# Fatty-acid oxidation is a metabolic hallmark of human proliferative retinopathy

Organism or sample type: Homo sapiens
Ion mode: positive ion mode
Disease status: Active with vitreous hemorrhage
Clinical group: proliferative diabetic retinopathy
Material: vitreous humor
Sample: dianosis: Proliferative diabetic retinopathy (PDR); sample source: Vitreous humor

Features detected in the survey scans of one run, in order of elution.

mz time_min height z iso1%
113.964 7.54 1.3e5 - -
332.197 7.54 1.2e5 - -
100.076 7.55 4.4e5 - -
354.179 7.55 2.9e5 1 22
385.199 7.55 2.6e5 1 13
510.038 7.55 1.2e5 - -
306.075 7.56 1.3e6 1 8
192.061 7.56 3.0e5 - -
202.180 7.56 2.6e5 - -
178.024 7.56 1.3e5 - -
102.128 7.57 1.4e6 1 6
148.097 7.57 7.3e5 1 7
130.086 7.57 2.7e5 - -
138.995 7.57 1.8e5 - -
74.024 7.57 1.8e5 - -
328.036 7.57 1.4e5 - -
203.053 7.58 6.3e5 - -
216.923 7.58 3.2e5 - -
136.048 7.58 2.6e5 - -
80.948 7.58 1.2e5 - -
158.964 7.59 1.3e6 1 12
144.982 7.59 8.7e5 - -
217.107 7.59 7.0e5 - -
296.149 7.59 2.0e5 1 17
176.067 7.59 1.4e5 - -
232.067 7.60 2.0e5 - -
129.052 7.60 1.2e5 - -
270.978 7.60 1.2e5 - -
223.988 7.60 1.1e5 - -
250.178 7.60 3.5e5 1 14
181.058 7.60 1.4e5 - -
284.186 7.60 1.4e5 - -
171.149 7.61 1.7e6 - -
300.107 7.61 2.3e5 - -
172.094 7.61 1.1e5 - -
134.081 7.62 7.6e5 1 4
164.930 7.62 7.4e5 - -
142.948 7.62 3.7e5 - -
202.069 7.62 2.4e5 - -
232.917 7.62 2.1e5 - -
254.899 7.62 2.0e5 - -
322.887 7.62 1.9e5 - -
156.077 7.62 1.6e5 - -
236.186 7.63 1.4e6 1 11
128.068 7.63 6.7e5 - -
258.168 7.63 2.0e5 1 14
280.212 7.63 1.6e5 1 15
242.925 7.65 6.7e5 - -
130.159 7.65 3.1e5 - -
180.904 7.65 2.8e5 - -
106.951 7.65 1.4e5 - -
174.938 7.65 1.3e5 - -
258.899 7.66 5.7e5 - -
266.152 7.66 3.5e5 1 13
247.129 7.66 1.8e5 - -
193.998 7.66 1.7e5 - -
120.065 7.67 1.5e6 - -
132.102 7.67 1.5e6 1 6
260.186 7.67 7.1e5 1 13
196.878 7.67 2.2e5 - -
124.923 7.67 1.5e6 - -
298.142 7.67 1.1e5 - -
112.896 7.67 1.1e5 - -
179.982 7.68 5.6e5 - -
118.123 7.68 5.1e5 1 7
426.822 7.68 1.4e5 - -
510.784 7.68 1.2e5 - -
174.896 7.69 3.1e5 - -
233.079 7.69 1.2e5 - -
190.912 7.70 1.1e6 - -
212.852 7.70 6.6e5 - -
458.770 7.70 5.8e5 1 5
542.731 7.70 4.7e5 1 7
442.796 7.70 4.0e5 - -
526.757 7.70 3.3e5 1 7
358.835 7.70 2.9e5 - -
374.809 7.70 2.4e5 - -
347.926 7.70 1.7e5 - -
444.794 7.70 1.6e5 - -
192.910 7.70 1.5e5 - -
252.045 7.70 1.5e5 - -
321.131 7.70 1.2e5 - -
214.850 7.70 1.2e5 - -
102.055 7.71 5.8e5 1 5
279.939 7.71 3.6e5 1 8
363.900 7.71 2.9e5 - -
123.928 7.71 2.2e5 - -
294.843 7.71 1.7e5 - -
210.882 7.71 1.4e5 - -
277.105 7.71 1.2e5 - -
74.060 7.72 1.0e6 1 3
179.982 7.72 8.9e5 1 4
104.071 7.72 5.1e5 - -
265.923 7.72 2.9e5 - -
349.884 7.72 2.7e5 - -
122.927 7.72 1.4e5 - -
122.927 7.72 1.2e5 - -
106.050 7.73 1.6e6 1 3
562.327 7.73 6.1e5 1 27
180.003 7.73 5.1e5 1 6
